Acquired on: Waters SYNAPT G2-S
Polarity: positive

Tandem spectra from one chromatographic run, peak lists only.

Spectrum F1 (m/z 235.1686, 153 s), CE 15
114.1016 73
131.0471 45
133.0134 27
133.9064 39
134.8931 100
134.9027 17
136.0163 32
148.9780 41
152.9013 20
152.9061 55
154.0289 22
165.9174 52
170.9310 18
170.9991 42
175.9184 55
175.9267 31
178.9652 53
180.0056 89
180.0780 18
186.9376 49
218.9671 18
219.0693 19
235.1683 33

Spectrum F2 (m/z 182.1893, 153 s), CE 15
102.9669 24
122.0837 100
122.9812 40
125.0212 24
128.0639 52
134.9907 25
135.0267 62
137.0081 30
138.9644 35
145.0067 62
148.0235 27
151.0221 46
151.0876 36
166.0385 33

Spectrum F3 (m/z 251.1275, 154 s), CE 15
104.9735 22
107.0293 100
120.0468 63
132.9033 99
133.0488 63
145.0482 35
148.9105 93
149.0442 65
149.9052 35
151.0245 59
152.8723 68
152.9010 29
152.9117 29
153.0686 29
157.9250 38
170.9066 22
194.0550 51
195.9180 47
197.8895 22
201.0035 47
213.9565 22
225.0618 53
235.1092 22

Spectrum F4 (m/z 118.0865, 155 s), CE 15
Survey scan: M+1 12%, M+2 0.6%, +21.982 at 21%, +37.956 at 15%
105.8791 30
118.0889 100

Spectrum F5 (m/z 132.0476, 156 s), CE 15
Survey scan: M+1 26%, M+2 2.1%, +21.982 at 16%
108.7199 18
118.0295 11
132.0473 100

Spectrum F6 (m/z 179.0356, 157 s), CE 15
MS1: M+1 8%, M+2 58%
117.0166 67
120.9790 35
121.9866 52
122.9448 74
122.9933 87
132.9717 52
134.9056 100
136.0198 39
146.0823 74
152.0606 37
153.0437 59
160.1078 48
163.0583 50
171.1494 67

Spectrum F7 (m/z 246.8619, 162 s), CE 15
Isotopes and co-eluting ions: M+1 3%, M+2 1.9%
100.9279 18
116.9232 24
118.9120 19
121.0139 17
132.9152 16
141.9136 12
142.9589 32
144.9166 28
146.9157 10
155.8923 11
156.9624 12
160.9109 23
165.9174 16
178.9209 29
186.9128 19
188.9056 100
193.0536 11
194.9755 10
198.9182 12
200.9344 8
208.9836 15
210.9916 21
229.1324 12
236.1526 8

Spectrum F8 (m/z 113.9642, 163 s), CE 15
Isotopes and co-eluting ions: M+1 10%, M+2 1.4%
103.6111 98
110.1070 100

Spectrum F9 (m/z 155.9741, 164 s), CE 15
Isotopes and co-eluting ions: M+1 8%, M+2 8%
115.0543 95
115.1052 50
116.9831 80
125.9726 36
128.0669 59
132.9569 52
136.9715 100
145.0627 98

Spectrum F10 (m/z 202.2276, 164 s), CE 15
104.9491 68
122.0716 70
126.9154 44
134.0804 56
158.1752 100
159.0642 89
163.0499 92
187.0895 68
188.1414 44

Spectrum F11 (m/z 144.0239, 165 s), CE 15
121.0095 32
128.8621 100

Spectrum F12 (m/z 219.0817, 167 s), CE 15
106.8620 55
109.9798 98
111.0136 33
112.0713 39
113.9688 53
120.9586 59
121.1004 96
128.0630 63
128.8921 37
139.9407 61
149.0369 51
149.8115 35
153.9625 73
162.0413 63
165.1137 29
166.0718 29
177.1003 31
178.9207 39
179.0907 41
181.8865 96
183.9377 31
184.7935 37
186.9483 76
191.0026 92
192.1732 57
194.1629 67
203.1420 57
204.0773 37
204.1693 100
217.0823 39

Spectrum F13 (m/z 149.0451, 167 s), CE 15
106.0399 54
119.0599 89
130.9684 40
133.0113 62
133.0156 50
133.0438 100
134.0053 63
135.0110 83

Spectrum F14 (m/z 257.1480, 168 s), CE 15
104.8711 49
114.9166 43
114.9653 53
118.0675 34
120.9970 44
122.0583 26
132.0474 37
140.0693 49
141.0461 77
141.0672 34
145.0771 41
162.0803 40
175.0663 21
192.9332 76
194.9109 21
198.1013 56
200.8897 31
212.9203 100
213.1367 29
215.1229 31
222.2264 30
233.0715 50
242.9090 21
249.0797 36

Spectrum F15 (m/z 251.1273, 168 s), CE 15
105.0773 33
117.9259 61
122.9329 28
130.8973 51
132.9052 49
133.0463 61
134.0123 47
135.0285 33
148.9062 41
148.9108 92
149.0420 25
149.0932 72
151.0281 88
157.0892 39
160.9109 100
166.0779 58
167.0709 29
172.0779 37
172.9417 35
190.9634 60
192.0641 51
192.1176 30
200.9148 28
207.9843 56
213.9223 58

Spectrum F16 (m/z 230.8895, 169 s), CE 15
105.0313 25
130.9000 20
132.9042 22
134.8954 29
136.9008 34
148.9195 49
152.0680 43
164.9330 22
167.0510 34
170.9140 62
171.9490 63
172.9353 42
177.1031 100
179.1070 21
181.9438 41
190.0854 37
190.1269 21
194.1204 39
213.1143 29
213.1585 51

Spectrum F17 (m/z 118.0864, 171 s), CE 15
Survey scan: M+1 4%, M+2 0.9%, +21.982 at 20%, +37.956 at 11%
100.5818 100
114.1371 14
114.7577 16
118.0840 72

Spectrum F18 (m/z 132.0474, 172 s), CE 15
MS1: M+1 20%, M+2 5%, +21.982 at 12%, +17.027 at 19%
117.2069 15
132.0454 100
132.0496 46

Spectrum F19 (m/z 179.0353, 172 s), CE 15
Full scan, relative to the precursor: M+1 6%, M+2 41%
108.0583 30
120.9781 8
120.9847 64
122.9818 100
133.0488 24
133.0740 33
135.0887 22
140.9890 16
141.9589 13
146.9226 17
151.0448 44
154.0654 21
155.0565 14

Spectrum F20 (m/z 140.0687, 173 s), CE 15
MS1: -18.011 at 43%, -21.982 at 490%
100.9568 100

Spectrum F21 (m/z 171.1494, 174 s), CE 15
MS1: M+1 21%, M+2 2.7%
111.9890 73
112.9541 36
120.9537 100
127.0432 55
129.1685 68
132.9572 34
133.9276 26
138.9669 45
149.9747 85
155.0325 40
155.0614 27
155.9711 27
157.0398 32
171.1520 44

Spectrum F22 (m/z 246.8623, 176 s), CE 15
116.9228 62
128.8945 17
133.0462 32
133.0525 59
133.1041 17
137.9920 16
141.0720 27
142.9597 31
144.1390 38
144.9159 43
145.1062 19
154.9319 15
156.0847 34
160.9108 58
161.9076 15
161.9828 39
166.1208 20
182.9275 29
187.9996 18
188.1578 35
188.9070 100
188.9180 21
189.9047 22
206.9163 24
206.9219 42
207.0301 19
208.9161 20
210.9884 21

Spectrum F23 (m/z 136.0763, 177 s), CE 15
102.9969 86
119.0313 100

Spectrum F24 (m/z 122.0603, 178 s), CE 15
101.9410 100
102.9105 30
108.0673 34

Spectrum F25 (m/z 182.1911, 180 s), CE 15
100.9767 35
110.9542 30
118.9980 66
122.9809 100
122.9857 54
127.0511 53
127.0892 27
133.0134 36
133.0492 23
139.0087 30
149.0451 77
150.9264 23
167.0666 35
169.0742 50

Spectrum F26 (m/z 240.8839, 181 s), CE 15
117.9142 51
133.0992 16
138.0111 29
170.0986 38
171.0757 25
172.0597 52
174.9418 20
180.9735 34
191.0059 24
192.9801 49
196.0857 15
208.0009 59
213.1048 23
217.1051 31
224.0829 18
224.9071 31
225.1388 34
226.1981 100

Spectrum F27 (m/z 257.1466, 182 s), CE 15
109.1014 25
122.8625 100
128.8720 98
136.0007 42
138.9045 35
140.0693 77
143.1224 33
163.0583 49
172.9408 46
176.8957 26
182.8395 53
184.9250 77
195.9157 56
198.9383 25
200.9109 26
200.9300 52
201.9164 67
216.0590 35
216.9434 28
218.0739 28

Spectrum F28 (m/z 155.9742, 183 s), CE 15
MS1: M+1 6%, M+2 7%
104.8808 33
114.1499 33
114.9468 65
116.0544 100
121.1016 33
121.9774 41
141.9561 91
146.1309 57
149.8355 57

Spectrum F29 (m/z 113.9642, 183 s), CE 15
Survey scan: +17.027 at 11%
111.2209 100

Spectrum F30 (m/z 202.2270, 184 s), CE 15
104.9536 21
115.0566 58
118.9988 19
120.9802 43
129.0705 45
146.0377 45
146.9680 18
156.0724 100
157.0647 40
167.0169 24
171.1986 28
176.0735 40
186.1288 24
188.0874 51
202.2271 67

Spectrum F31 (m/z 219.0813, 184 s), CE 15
116.9281 20
116.9729 34
118.9209 89
129.0681 42
137.0407 26
139.9133 56
148.0641 26
158.0226 19
169.9345 64
174.0925 33
182.9622 100
190.0583 27
203.1045 29
203.1422 33
207.0341 70

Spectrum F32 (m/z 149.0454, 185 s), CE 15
110.0365 59
133.0117 100
137.0972 78

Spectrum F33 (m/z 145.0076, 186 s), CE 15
115.9668 100
119.0614 97
128.0520 97
131.0648 58
138.1225 76

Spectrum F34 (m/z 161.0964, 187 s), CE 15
101.0179 33
116.1374 58
133.0629 38
134.0514 89
146.0950 58
150.0440 100

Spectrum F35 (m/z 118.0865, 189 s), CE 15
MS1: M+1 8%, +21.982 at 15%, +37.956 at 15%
118.0867 100
118.2949 48

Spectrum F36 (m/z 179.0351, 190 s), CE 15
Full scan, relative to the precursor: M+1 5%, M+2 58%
100.9315 16
101.0146 61
105.9557 19
113.9627 23
114.1027 33
118.9192 57
120.9828 100
121.9858 17
122.9692 27
122.9836 47
124.0987 23
134.9901 25
138.9888 17
140.0392 36
171.1378 23

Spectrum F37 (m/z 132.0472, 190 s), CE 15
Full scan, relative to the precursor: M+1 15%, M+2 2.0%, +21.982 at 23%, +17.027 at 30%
113.9644 63
115.0590 74
132.0459 45
132.0489 100

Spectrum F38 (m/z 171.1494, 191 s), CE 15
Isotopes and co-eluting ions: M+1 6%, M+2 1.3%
102.9957 47
109.9683 35
132.9555 40
136.9705 49
147.0935 100
154.9809 40
155.0624 59
160.0364 40

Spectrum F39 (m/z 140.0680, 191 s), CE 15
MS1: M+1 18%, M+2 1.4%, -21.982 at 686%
100.2623 100

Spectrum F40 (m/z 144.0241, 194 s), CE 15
105.9546 50
115.3889 55
115.4179 100
129.0458 40
130.2752 55
142.0603 92
